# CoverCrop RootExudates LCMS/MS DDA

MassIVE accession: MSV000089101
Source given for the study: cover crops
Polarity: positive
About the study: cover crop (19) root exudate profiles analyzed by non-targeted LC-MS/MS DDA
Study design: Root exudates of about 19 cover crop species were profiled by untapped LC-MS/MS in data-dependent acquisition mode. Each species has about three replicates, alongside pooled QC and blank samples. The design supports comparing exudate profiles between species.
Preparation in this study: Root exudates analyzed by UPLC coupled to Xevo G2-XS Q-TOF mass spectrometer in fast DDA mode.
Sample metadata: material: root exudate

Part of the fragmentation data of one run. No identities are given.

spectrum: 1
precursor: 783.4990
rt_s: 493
idx	Product m/z	Intensity
1	783.5022	999
2	684.3892	27
3	607.2861	24
4	188.1116	18
5	580.1903	15
6	502.2187	15
7	279.1058	14
8	469.2819	14
9	531.5333	14
10	378.1543	13
11	438.1976	13
12	766.7972	13
13	655.3806	12
14	291.2316	12

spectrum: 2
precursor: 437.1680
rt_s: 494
idx	Product m/z	Intensity
1	303.1221	999
2	303.1330	801
3	237.1005	765
4	138.0316	678
5	121.0992	641
6	419.2794	617
7	273.0831	555
8	135.0859	543
9	163.0830	518
10	175.1161	506
11	243.0192	481
12	122.0638	456
13	394.1680	456
14	365.1820	419

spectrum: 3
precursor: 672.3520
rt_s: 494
idx	Product m/z	Intensity
1	656.3983	999
2	643.3790	964
3	655.8823	940
4	207.0617	690
5	531.3005	654
6	596.2375	642
7	441.3474	595
8	502.9601	583
9	595.6314	547
10	612.3468	547
11	584.3962	524
12	229.0486	500
13	349.1794	495
14	199.1243	488

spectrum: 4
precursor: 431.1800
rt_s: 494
idx	Product m/z	Intensity
1	303.0896	999
2	304.0936	601
3	298.1140	587
4	206.1360	566
5	215.1449	503
6	414.2663	499
7	215.1789	447
8	143.0524	398
9	149.0287	391
10	391.2298	384
11	241.1592	328
12	111.0538	293
13	388.6516	286
14	303.0641	279

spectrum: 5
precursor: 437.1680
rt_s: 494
idx	Product m/z	Intensity
1	419.2453	999
2	355.1343	916
3	155.0406	889
4	239.8303	793
5	305.1505	673
6	105.0710	569
7	247.1021	565
8	355.2657	541
9	363.2454	541
10	391.2623	529
11	93.0788	516
12	106.0699	516
13	293.1758	516
14	303.1166	516

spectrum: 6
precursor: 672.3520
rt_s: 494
idx	Product m/z	Intensity
1	672.3527	999
2	658.3116	257
3	242.1976	175
4	308.0878	148
5	563.2591	146
6	229.0367	134
7	459.2586	130
8	603.7502	112
9	638.3850	112
10	532.7253	108
11	192.0928	103
12	215.1073	99
13	613.2944	90
14	667.1078	90

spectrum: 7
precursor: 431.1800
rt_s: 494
idx	Product m/z	Intensity
1	431.1862	999
2	299.1989	556
3	375.9403	337
4	81.0688	290
5	331.0940	260
6	413.1061	254
7	303.0769	233
8	281.1836	225
9	303.0950	213
10	372.1971	207
11	386.3528	207
12	245.1669	195
13	282.0880	195
14	317.1373	195

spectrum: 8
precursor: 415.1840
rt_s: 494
idx	Product m/z	Intensity
1	119.0862	999
2	233.2013	73
3	241.1660	70
4	91.0553	64
5	143.0916	62
6	334.8501	55
7	292.0214	53
8	137.0610	50
9	330.8145	50
10	117.0784	49
11	284.0797	49
12	177.0593	46
13	409.9172	46
14	150.1027	45

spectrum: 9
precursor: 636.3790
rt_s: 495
idx	Product m/z	Intensity
1	324.2359	999
2	415.2934	999
3	557.3322	911
4	554.0547	764
5	469.1954	632
6	470.9252	632
7	620.1568	632
8	464.2926	617
9	609.3183	617
10	468.2007	602
11	240.0794	529
12	509.2378	529
13	575.8528	529
14	336.2610	514

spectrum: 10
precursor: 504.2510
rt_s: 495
idx	Product m/z	Intensity
1	211.1108	999
2	363.1334	167
3	333.1809	145
4	376.2643	130
5	350.1946	130
6	212.1156	129
7	238.1065	111
8	331.1979	107
9	401.2291	107
10	320.2436	101
11	128.0610	92
12	419.2249	88
13	486.3898	88
14	208.0941	86

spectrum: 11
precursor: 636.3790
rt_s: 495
idx	Product m/z	Intensity
1	595.3214	999
2	619.3274	695
3	313.1781	656
4	604.2877	507
5	359.1677	453
6	323.1772	445
7	227.1903	437
8	573.8915	437
9	414.1263	414
10	207.0727	406
11	622.3536	398
12	276.1349	375
13	295.1823	367
14	469.2291	367

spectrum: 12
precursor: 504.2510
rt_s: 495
idx	Product m/z	Intensity
1	504.2556	999
2	211.1097	804
3	303.1510	316
4	463.2562	294
5	363.1336	289
6	208.1066	276
7	225.1245	262
8	369.2285	226
9	386.3036	212
10	416.2383	212
11	487.2519	203
12	306.2158	199
13	351.1733	181
14	426.8701	181

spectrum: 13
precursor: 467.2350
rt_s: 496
idx	Product m/z	Intensity
1	467.2287	999
2	435.2404	388
3	234.1312	335
4	427.2134	245
5	398.7397	237
6	347.1491	227
7	281.1534	221
8	167.0849	205
9	386.1419	200
10	427.1958	194
11	431.1951	194
12	305.1796	183
13	427.2254	180
14	307.2210	162

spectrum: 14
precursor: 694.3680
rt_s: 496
idx	Product m/z	Intensity
1	581.3417	999
2	631.2713	899
3	199.1613	699
4	606.8460	649
5	649.3958	649
6	672.3037	599
7	207.1063	583
8	124.0887	566
9	612.2661	566
10	212.1207	533
11	430.9783	533
12	254.2017	500
13	421.1661	500
14	586.8320	500

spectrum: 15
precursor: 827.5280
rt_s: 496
idx	Product m/z	Intensity
1	827.5391	999
2	819.4924	42
3	494.2852	32
4	515.2013	30
5	750.6125	29
6	483.3199	26
7	602.8142	26
8	661.3890	25
9	760.9061	24
10	812.3055	22
11	821.3221	22
12	518.1392	22
13	692.2318	21
14	266.1130	20

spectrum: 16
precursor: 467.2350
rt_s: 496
idx	Product m/z	Intensity
1	467.2368	999
2	161.1086	368
3	449.3434	368
4	449.2651	353
5	289.1569	308
6	266.0952	264
7	435.2496	264
8	97.1063	254
9	435.2321	252
10	385.1507	239
11	401.0913	234
12	186.0649	229
13	291.1533	224
14	431.3355	209

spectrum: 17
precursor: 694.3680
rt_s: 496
idx	Product m/z	Intensity
1	694.3770	999
2	621.2488	256
3	624.2498	108
4	177.1208	96
5	410.3216	89
6	569.2758	84
7	384.7057	77
8	140.0746	73
9	542.3295	72
10	155.0978	64
11	565.2253	64
12	265.1037	51
13	442.2523	51
14	383.1627	50

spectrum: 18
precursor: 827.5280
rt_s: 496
idx	Product m/z	Intensity
1	827.5325	999
2	529.2575	73
3	415.1188	43
4	445.2080	39
5	788.4243	39
6	300.2821	38
7	712.9420	38
8	392.1798	36
9	620.7773	36
10	579.6848	33
11	794.9391	30
12	545.2785	29
13	506.2827	28
14	176.0775	27

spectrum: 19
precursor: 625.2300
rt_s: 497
idx	Product m/z	Intensity
1	367.1360	999
2	539.2113	786
3	453.1752	653
4	281.1013	428
5	454.1768	164
6	540.2232	121
7	368.1454	102
8	195.0555	69
9	282.1022	56
10	195.0666	50
11	540.2017	48

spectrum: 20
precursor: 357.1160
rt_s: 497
idx	Product m/z	Intensity
1	313.1583	999
2	298.1283	752
3	298.1393	607
4	163.1124	350
5	342.1216	345
6	299.1283	254
7	339.1816	210
8	191.1092	204
9	317.1593	181
10	314.1508	165
11	256.2641	146
12	163.1206	125
13	302.1327	122
14	340.1803	119

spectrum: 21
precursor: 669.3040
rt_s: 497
idx	Product m/z	Intensity
1	357.1452	999
2	358.1516	124
3	434.2332	35
4	669.3073	32

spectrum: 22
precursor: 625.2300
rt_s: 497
idx	Product m/z	Intensity
1	367.1371	999
2	453.1742	684
3	539.2116	644
4	281.1015	409
5	454.1782	145
6	368.1385	110
7	540.2145	93
8	540.2339	46
9	195.0697	41
10	282.1152	38

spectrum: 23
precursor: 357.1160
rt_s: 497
idx	Product m/z	Intensity
1	298.1300	999
2	313.1557	946
3	314.1563	232
4	83.0878	195
5	223.1314	124
6	315.2647	122
7	191.1081	113
8	135.0785	109
9	339.1878	101
10	299.1382	99
11	121.0971	94
12	212.2102	94
13	182.0627	88
14	225.0867	86

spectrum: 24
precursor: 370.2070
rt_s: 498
idx	Product m/z	Intensity
1	288.1592	999
2	242.1537	300
3	160.0769	287
4	288.1742	160
5	289.1638	135
6	127.0762	49
7	172.0801	37

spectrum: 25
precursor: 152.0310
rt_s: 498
idx	Product m/z	Intensity
1	150.0471	999
2	126.0456	913
3	97.9561	721
4	69.9969	697
5	127.0606	394
6	124.9690	374
7	100.9623	344
8	69.9908	341
9	83.0471	293
10	102.0530	269
11	126.0541	267
12	57.9368	198
13	84.9431	190
14	100.9581	190

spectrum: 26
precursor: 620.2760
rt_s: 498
idx	Product m/z	Intensity
1	155.0726	999
2	241.1060	166
3	69.0331	109
4	455.1815	93
5	335.1702	90
6	343.1406	86
7	156.0763	73
8	184.1403	63
9	603.4078	60
10	413.2127	55
11	584.2609	55
12	603.3649	54
13	69.0381	49
14	212.1317	46

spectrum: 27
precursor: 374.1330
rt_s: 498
idx	Product m/z	Intensity
1	214.1012	999
2	335.1591	248
3	335.1722	130
4	215.1013	94
5	215.1112	48
6	199.0723	47
7	292.2331	47
8	292.2431	32
9	105.0374	32
10	333.1765	31

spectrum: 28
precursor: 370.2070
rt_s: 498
idx	Product m/z	Intensity
1	288.1586	999
2	288.1708	548
3	289.1648	340
4	160.0737	288
5	242.1543	262
6	120.0537	102
7	160.0832	99
8	328.1531	99
9	172.0736	87
10	125.0315	59
11	136.0764	55
12	329.1707	53
13	202.1235	51
14	117.0818	50

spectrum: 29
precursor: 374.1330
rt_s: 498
idx	Product m/z	Intensity
1	214.0980	999
2	335.1642	514
3	214.1093	185
4	215.1030	134
5	292.2234	89
6	333.1602	62
7	123.1183	61
8	334.1417	59
9	211.1249	54
10	201.1108	52
11	282.1386	44
12	216.0965	43
13	299.2652	43
14	288.2827	42

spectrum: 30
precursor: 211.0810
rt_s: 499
idx	Product m/z	Intensity
1	196.0894	999
2	168.0931	225
3	153.0650	165
4	193.0988	115
5	153.0746	108
6	169.1007	101
7	181.0628	96
8	197.0928	95
9	195.0815	92
10	168.1034	89
11	167.0828	62
12	128.0633	59
13	178.0776	50
14	183.1189	49

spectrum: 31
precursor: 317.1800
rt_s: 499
idx	Product m/z	Intensity
1	299.2014	999
2	300.2066	200
3	225.1317	139
4	187.1147	68
5	213.1259	62
6	225.1205	62
7	173.1333	61
8	171.1231	51
9	199.1194	45
10	261.1389	43
11	241.1185	39
12	135.1176	38
13	161.1090	38
14	226.1395	37

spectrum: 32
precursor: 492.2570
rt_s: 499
idx	Product m/z	Intensity
1	351.1848	999
2	319.1639	602
3	323.1854	266
4	291.1615	252
5	336.2009	209
6	320.1536	176
7	352.1831	161
8	273.1514	146
9	235.1292	137
10	292.1637	137
11	323.1976	130
12	319.1494	126
13	263.1676	126
14	231.0996	122

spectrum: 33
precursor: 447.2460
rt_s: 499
idx	Product m/z	Intensity
1	214.1486	999
2	337.1429	999
3	393.3326	855
4	150.0656	826
5	299.1289	753
6	197.1360	637
7	409.2546	579
8	354.1830	565
9	109.0690	550
10	408.2060	536
11	203.1608	507
12	280.2188	507
13	369.0807	507
14	167.0626	449

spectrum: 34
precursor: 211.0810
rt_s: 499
idx	Product m/z	Intensity
1	196.0891	999
2	168.0972	448
3	153.0683	319
4	154.0807	165
5	153.0786	141
6	193.1029	128
7	155.0840	104
8	167.0898	95
9	195.0833	93
10	183.1238	82
11	181.0646	76
12	195.0757	75
13	182.0706	71
14	178.0775	62

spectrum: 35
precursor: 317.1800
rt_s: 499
idx	Product m/z	Intensity
1	299.2015	999
2	300.2020	148
3	225.1279	120
4	271.1805	88
5	199.1114	69
6	122.0418	67
7	213.1233	54
8	213.1720	52
9	183.1273	49
10	226.1299	49
11	225.1387	48
12	212.1517	45
13	232.1402	38
14	201.1718	37

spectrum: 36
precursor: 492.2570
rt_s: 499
idx	Product m/z	Intensity
1	351.1809	999
2	319.1631	672
3	291.1585	577
4	259.1346	314
5	319.1526	287
6	355.2081	262
7	449.3308	252
8	247.1732	251
9	273.1469	236
10	351.1971	225
11	313.2230	195
12	323.1994	175
13	351.1677	171
14	292.1585	156

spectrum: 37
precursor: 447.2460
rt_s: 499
idx	Product m/z	Intensity
1	163.0805	999
2	404.2534	715
3	430.2505	603
4	197.1392	534
5	291.1508	534
6	213.1418	522
7	348.2372	522
8	392.3673	454
9	288.2274	431
10	169.0775	375
11	337.1958	375
12	407.2600	352
13	214.0852	340
14	390.1951	329

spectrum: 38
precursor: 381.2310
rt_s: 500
idx	Product m/z	Intensity
1	171.0622	999
2	341.2125	240
3	173.0736	139
4	363.1610	111
5	301.1902	96
6	172.0685	90
7	107.0554	83
8	156.9831	73
9	301.2169	73
10	109.1051	68
11	168.0827	65
12	341.2499	63
13	247.2156	60
14	254.8790	58

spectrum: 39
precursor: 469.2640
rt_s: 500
idx	Product m/z	Intensity
1	429.2680	999
2	327.1473	513
3	299.1743	371
4	345.2043	366
5	429.1895	344
6	297.1439	333
7	313.1830	317
8	161.1423	267
9	351.7354	251
10	241.8973	246
11	428.2097	224
12	201.1320	218
13	411.1945	213
14	428.1504	207

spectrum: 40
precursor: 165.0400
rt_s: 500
idx	Product m/z	Intensity
1	115.0593	999
2	139.0617	834
3	139.0513	784
4	163.0553	670
5	91.0593	531
6	124.0858	468
7	140.0443	329
8	83.0632	291
9	93.0688	278
10	115.0471	265
11	91.0541	253

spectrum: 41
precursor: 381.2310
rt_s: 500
idx	Product m/z	Intensity
1	171.0641	999
2	341.2096	285
3	173.0868	154
4	219.0448	154
5	154.1301	117
6	227.1166	115
7	177.1317	111
8	149.0136	86
9	254.8664	79
10	142.9391	68
11	149.0244	66
12	340.1653	65
13	211.9937	63
14	169.1015	52

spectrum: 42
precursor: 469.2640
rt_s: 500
idx	Product m/z	Intensity
1	327.1362	999
2	285.1902	882
3	328.1374	850
4	388.2311	816
5	451.2259	816
6	387.3091	783
7	303.1522	766
8	428.2537	683
9	452.2318	683
10	432.2751	649
11	297.0500	633
12	364.1852	633
13	411.2150	566
14	336.1717	550

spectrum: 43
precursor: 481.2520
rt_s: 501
idx	Product m/z	Intensity
1	464.3587	999
2	135.0480	949
3	372.3699	899
4	339.1537	816
5	435.3716	799
6	449.2597	750
7	189.1748	699
8	364.1700	616
9	441.2339	616
10	276.2012	566
11	394.1711	566
12	427.2714	566
13	235.2105	549
14	445.3769	549

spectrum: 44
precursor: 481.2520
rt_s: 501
idx	Product m/z	Intensity
1	383.2561	999
2	404.2977	960
3	341.8234	895
4	464.2675	882
5	336.1825	739
6	377.2892	739
7	186.1436	713
8	329.1588	700
9	463.2746	571
10	147.1174	558
11	447.3138	558
12	105.0341	519
13	167.1147	467
14	161.1010	454

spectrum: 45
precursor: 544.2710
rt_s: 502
idx	Product m/z	Intensity
1	526.2727	999
2	133.0849	894
3	315.1302	710
4	499.3243	605
5	481.2569	456
6	315.1662	420
7	381.1096	403
8	403.2064	403
9	149.0192	386
10	435.2292	377
11	499.2115	377
12	527.2593	377
13	417.2538	368
14	317.2946	351

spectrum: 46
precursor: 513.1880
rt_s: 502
idx	Product m/z	Intensity
1	472.2542	999
2	226.0562	813
3	126.0100	779
4	390.1537	732
5	226.0702	662
6	316.1734	627
7	277.0718	616
8	384.2423	558
9	124.0851	546
10	330.1662	534
11	147.1266	505
12	413.8208	453
13	386.1173	441
14	230.0103	430

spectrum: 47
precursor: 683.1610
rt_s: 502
idx	Product m/z	Intensity
1	642.0735	999
2	639.3174	872
3	294.1227	793
4	511.1823	761
5	99.9925	729
6	576.2155	714
7	481.3084	650
8	642.1329	618
9	675.3093	555
10	648.3439	529
11	564.9366	523
12	187.1182	491
13	602.3680	491
14	203.0460	476

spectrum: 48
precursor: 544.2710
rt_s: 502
idx	Product m/z	Intensity
1	544.2706	999
2	503.2064	495
3	251.1363	481
4	332.1628	424
5	177.1227	413
6	311.2543	388
7	263.1257	363
8	357.2460	329
9	282.2024	312
10	429.2639	304
11	170.1283	287
12	311.1644	278
13	527.2112	278
14	530.6060	278

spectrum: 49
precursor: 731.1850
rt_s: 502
idx	Product m/z	Intensity
1	731.1933	999
2	722.4464	34
3	713.3918	30
4	295.1727	28
5	113.0647	21
6	507.2870	21
7	544.6887	19
8	715.2823	19
9	487.9948	19
10	689.3669	19
11	697.3593	17
12	115.0771	15
13	145.1158	15
14	309.1216	15

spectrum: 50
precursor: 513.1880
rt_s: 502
idx	Product m/z	Intensity
1	494.3264	999
2	159.1158	900
3	513.1808	875
4	226.0635	851
5	223.1248	678
6	328.9988	666
7	437.3109	629
8	189.1281	616
9	468.3082	604
10	328.2582	567
11	207.0677	518
12	205.1141	506
13	390.1323	506
14	403.0997	506

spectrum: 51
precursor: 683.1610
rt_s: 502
idx	Product m/z	Intensity
1	653.9437	999
2	469.7607	698
3	121.1133	579
4	665.3593	458
5	675.8898	383
6	649.5613	375
7	189.1308	270
8	501.8074	270
9	217.0875	263
10	246.1122	263
11	366.2200	263
12	558.3130	263
13	115.9542	255
14	418.6505	255

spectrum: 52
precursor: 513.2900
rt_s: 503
idx	Product m/z	Intensity
1	460.3253	999
2	208.1310	903
3	197.0013	834
4	211.1118	725
5	293.2600	698
6	477.2679	698
7	217.1078	693
8	95.0946	629
9	161.1389	588
10	371.2400	588
11	468.3428	588
12	495.3307	506
13	112.1173	501
14	419.2980	492

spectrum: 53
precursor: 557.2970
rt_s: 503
idx	Product m/z	Intensity
1	515.2158	999
2	548.3010	921
3	317.0734	812
4	357.2611	812
5	525.3026	734
6	548.2554	734
7	89.0609	671
8	540.3597	671
9	133.0785	663
10	381.2158	656
11	315.2018	640
12	133.0857	624
13	529.9929	609
14	244.1427	562

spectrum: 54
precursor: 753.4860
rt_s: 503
idx	Product m/z	Intensity
1	647.8622	999
2	587.1730	924
3	434.2319	829
4	638.7902	829
5	448.9667	792
6	748.9134	773
7	424.3043	735
8	423.7168	697
9	443.2095	679
10	667.2911	679
11	330.1628	622
12	566.3878	622
13	249.1226	584
14	536.7854	584

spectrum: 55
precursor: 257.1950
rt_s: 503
idx	Product m/z	Intensity
1	227.1244	999
2	188.0614	580
3	201.1618	542
4	173.1317	508
5	215.1196	495
6	140.0192	428
7	213.1089	419
8	147.1166	413
9	131.0824	410
10	93.0699	400
11	170.1132	390
12	223.1431	371
13	201.1225	362
14	159.1162	352

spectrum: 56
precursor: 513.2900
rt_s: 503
idx	Product m/z	Intensity
1	144.0751	999
2	349.1226	996
3	195.1369	937
4	455.8414	937
5	427.1790	857
6	265.1845	818
7	496.1964	759
8	495.2928	669
9	277.1346	640
10	368.1334	625
11	357.2422	610
12	149.0324	595
13	504.8292	595
14	121.1000	565

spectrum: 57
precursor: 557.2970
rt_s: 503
idx	Product m/z	Intensity
1	296.2204	999
2	521.3127	676
3	413.2115	515
4	539.2872	484
5	284.2102	424
6	144.0702	414
7	515.2341	414
8	201.0971	363
9	536.2455	363
10	540.1515	363
11	316.1578	343
12	541.2415	343
13	95.0822	333
14	109.0975	333

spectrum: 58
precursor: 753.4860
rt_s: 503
idx	Product m/z	Intensity
1	349.1988	999
2	292.1752	720
3	266.0658	661
4	535.5236	573
5	413.1181	544
6	708.1000	544
7	737.4302	500
8	309.1841	485
9	500.0951	485
10	647.3085	470
11	582.7620	455
12	736.2729	455
13	251.1144	426
14	293.2154	426

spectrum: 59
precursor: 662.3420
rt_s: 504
idx	Product m/z	Intensity
1	265.1091	999
2	207.0674	618
3	215.0921	377
4	266.1145	370
5	492.2583	262
6	642.6676	249
7	627.2075	247
8	471.1862	229
9	190.1203	210
10	426.2018	176
11	609.3168	162
12	513.8920	159
13	243.1952	147
14	297.1875	141

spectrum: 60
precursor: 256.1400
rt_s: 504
idx	Product m/z	Intensity
1	214.1227	999
2	200.1081	810
3	226.1241	700
4	227.1358	217
5	215.1296	195
6	238.1587	190
7	140.0216	177
8	161.1440	170
9	81.0765	160
10	186.0913	160
11	201.1037	150
12	184.1113	147
13	154.0787	146
14	93.0775	140
